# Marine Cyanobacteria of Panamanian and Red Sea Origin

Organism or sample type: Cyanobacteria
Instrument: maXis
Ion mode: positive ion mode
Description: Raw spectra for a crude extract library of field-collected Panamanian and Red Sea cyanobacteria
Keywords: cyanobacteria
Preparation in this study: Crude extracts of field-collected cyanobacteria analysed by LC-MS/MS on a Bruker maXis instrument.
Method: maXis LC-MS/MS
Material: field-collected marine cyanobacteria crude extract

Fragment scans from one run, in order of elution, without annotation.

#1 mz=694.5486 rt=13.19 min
105.069 (230)
128.105 (84)
146.116 (81)
396.282 (75)
414.300 (188)
415.303 (59)
426.300 (999)
427.302 (427)
662.506 (134)
663.514 (71)
691.451 (78)
692.488 (85)
692.562 (61)
692.701 (61)

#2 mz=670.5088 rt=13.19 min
149.102 (204)
311.289 (191)
334.120 (267)
360.922 (195)
374.210 (201)
381.998 (191)
392.215 (353)
428.234 (224)
446.247 (382)
558.375 (999)
559.373 (369)
573.525 (237)
667.566 (277)
668.538 (191)

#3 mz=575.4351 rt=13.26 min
109.099 (61)
161.130 (57)
200.062 (50)
239.104 (52)
349.170 (52)
351.174 (235)
352.182 (65)
463.300 (999)
464.307 (161)
465.310 (83)
572.368 (62)
573.397 (157)
573.446 (85)
573.500 (93)

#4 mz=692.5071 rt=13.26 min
146.120 (422)
378.179 (868)
379.185 (332)
412.186 (917)
413.189 (467)
414.191 (483)
618.460 (999)
620.455 (524)
621.470 (287)
659.537 (332)
674.485 (762)
675.487 (270)
690.259 (315)
690.564 (475)

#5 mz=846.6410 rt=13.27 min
122.092 (90)
146.117 (115)
193.120 (87)
279.089 (72)
323.219 (71)
447.208 (179)
461.228 (91)
535.468 (77)
733.491 (130)
734.521 (133)
842.632 (71)
843.707 (87)
844.599 (110)
846.632 (999)

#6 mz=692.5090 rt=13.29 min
378.176 (5)
412.187 (12)
414.193 (6)
618.465 (8)
674.487 (8)
676.488 (5)
692.501 (999)

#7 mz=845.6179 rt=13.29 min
122.095 (84)
178.172 (69)
279.085 (76)
346.172 (72)
621.360 (89)
672.466 (82)
673.463 (71)
733.486 (69)
734.517 (128)
786.594 (72)
842.577 (116)
842.643 (100)
843.630 (146)
845.610 (999)

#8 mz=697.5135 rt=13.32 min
414.183 (24)
693.501 (265)
694.499 (999)
695.500 (542)
697.503 (26)

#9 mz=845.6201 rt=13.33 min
122.096 (73)
235.099 (91)
279.083 (127)
462.231 (60)
509.247 (67)
568.265 (66)
730.519 (83)
731.512 (78)
733.482 (166)
734.495 (96)
783.576 (76)
842.642 (212)
843.645 (176)
845.609 (999)

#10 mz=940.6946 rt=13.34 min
122.093 (999)
207.068 (430)
273.097 (423)
302.189 (438)
330.181 (364)
346.159 (605)
357.173 (423)
367.138 (729)
374.157 (940)
454.174 (364)
629.466 (481)
828.548 (401)
830.596 (386)
881.654 (605)

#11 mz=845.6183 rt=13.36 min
267.184 (41)
279.085 (81)
297.097 (45)
503.248 (42)
605.389 (45)
618.408 (48)
673.466 (50)
730.524 (57)
733.483 (132)
734.487 (100)
785.599 (81)
842.648 (234)
843.648 (210)
845.615 (999)

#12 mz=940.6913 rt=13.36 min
122.102 (97)
152.154 (86)
227.148 (83)
233.231 (89)
302.179 (169)
328.152 (124)
356.151 (111)
374.158 (220)
576.373 (80)
880.675 (78)
881.663 (124)
937.750 (104)
938.551 (86)
940.682 (999)

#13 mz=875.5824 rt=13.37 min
324.114 (115)
553.278 (118)
554.290 (118)
593.266 (97)
596.264 (155)
597.269 (388)
598.280 (125)
812.611 (98)
815.569 (98)
871.623 (160)
872.618 (379)
873.557 (101)
873.632 (326)
875.574 (999)

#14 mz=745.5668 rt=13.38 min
146.117 (59)
191.109 (34)
210.143 (34)
397.973 (35)
409.178 (38)
521.307 (60)
522.316 (54)
543.691 (37)
633.429 (220)
634.439 (177)
709.379 (62)
741.591 (32)
743.568 (101)
745.559 (999)

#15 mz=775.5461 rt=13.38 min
146.118 (93)
177.169 (96)
222.144 (81)
267.090 (107)
290.100 (78)
308.243 (88)
551.283 (117)
663.410 (342)
678.493 (80)
717.532 (99)
718.524 (80)
772.482 (78)
773.604 (120)
775.539 (999)

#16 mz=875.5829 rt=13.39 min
323.116 (265)
503.250 (117)
504.253 (114)
537.252 (111)
553.283 (189)
565.247 (131)
596.269 (211)
597.269 (178)
700.480 (113)
815.582 (115)
816.568 (113)
872.630 (410)
873.628 (288)
875.583 (999)

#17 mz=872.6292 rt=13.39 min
259.094 (155)
287.091 (107)
305.103 (270)
323.114 (263)
503.248 (235)
521.253 (129)
537.256 (111)
553.280 (212)
565.242 (114)
597.270 (536)
758.485 (105)
869.608 (118)
870.600 (165)
872.624 (999)

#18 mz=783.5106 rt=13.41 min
146.121 (78)
272.200 (46)
273.156 (42)
290.100 (36)
291.101 (36)
292.125 (31)
403.243 (36)
404.240 (58)
504.334 (31)
779.539 (87)
780.549 (90)
781.537 (88)
781.738 (36)
783.503 (999)

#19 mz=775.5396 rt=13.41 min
177.160 (91)
203.078 (94)
221.080 (91)
222.164 (87)
267.086 (123)
275.211 (78)
285.099 (123)
491.265 (94)
663.420 (86)
664.410 (131)
772.622 (76)
773.435 (76)
773.581 (81)
775.536 (999)

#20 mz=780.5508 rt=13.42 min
143.075 (184)
146.116 (208)
173.153 (169)
221.074 (261)
227.169 (205)
249.075 (321)
267.088 (307)
285.097 (328)
403.244 (328)
776.542 (632)
777.484 (325)
777.558 (671)
778.553 (921)
780.540 (999)

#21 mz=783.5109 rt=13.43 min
107.086 (13)
122.098 (16)
146.116 (15)
403.245 (21)
404.250 (25)
601.371 (21)
602.377 (17)
779.498 (14)
779.546 (17)
780.536 (13)
781.458 (12)
781.577 (13)
781.700 (15)
783.503 (999)

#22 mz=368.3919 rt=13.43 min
186.197 (54)
368.388 (999)

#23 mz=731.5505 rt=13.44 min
122.095 (56)
128.105 (45)
146.118 (147)
153.051 (49)
191.183 (45)
363.168 (65)
397.185 (54)
430.671 (60)
479.355 (76)
727.591 (62)
728.569 (41)
729.562 (74)
729.636 (73)
731.542 (999)

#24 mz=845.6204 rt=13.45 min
207.101 (42)
235.096 (64)
279.088 (167)
297.098 (68)
561.344 (30)
569.276 (28)
673.464 (76)
733.489 (96)
734.489 (50)
785.590 (96)
786.592 (69)
842.651 (97)
843.650 (55)
845.614 (999)

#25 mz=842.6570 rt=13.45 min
207.101 (309)
233.082 (185)
235.097 (278)
279.087 (835)
297.098 (389)
673.464 (598)
674.466 (278)
730.530 (251)
733.488 (478)
734.494 (233)
785.590 (592)
786.591 (284)
840.636 (223)
842.647 (999)

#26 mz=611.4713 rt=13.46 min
203.086 (52)
386.261 (89)
406.256 (100)
561.426 (83)
593.497 (61)
609.425 (89)
609.491 (124)
609.601 (76)
611.465 (999)

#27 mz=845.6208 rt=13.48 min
207.104 (63)
235.097 (61)
261.077 (42)
279.089 (219)
280.091 (36)
297.097 (143)
673.468 (87)
733.489 (109)
734.497 (36)
785.593 (122)
786.596 (62)
842.652 (101)
843.652 (52)
845.615 (999)

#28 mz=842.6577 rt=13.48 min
207.103 (275)
235.096 (315)
251.093 (180)
279.088 (937)
280.091 (186)
297.098 (376)
673.470 (361)
674.473 (163)
730.522 (153)
733.491 (329)
734.496 (162)
785.594 (636)
786.595 (257)
842.648 (999)

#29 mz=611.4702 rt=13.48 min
165.094 (44)
242.965 (58)
486.324 (36)
533.500 (46)
597.623 (50)
608.508 (69)
608.597 (31)
609.509 (50)
611.466 (999)

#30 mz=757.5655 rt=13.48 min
146.118 (43)
172.141 (57)
199.126 (46)
267.091 (51)
396.190 (37)
476.252 (60)
575.427 (81)
603.481 (77)
753.608 (44)
754.596 (52)
754.691 (49)
757.558 (999)
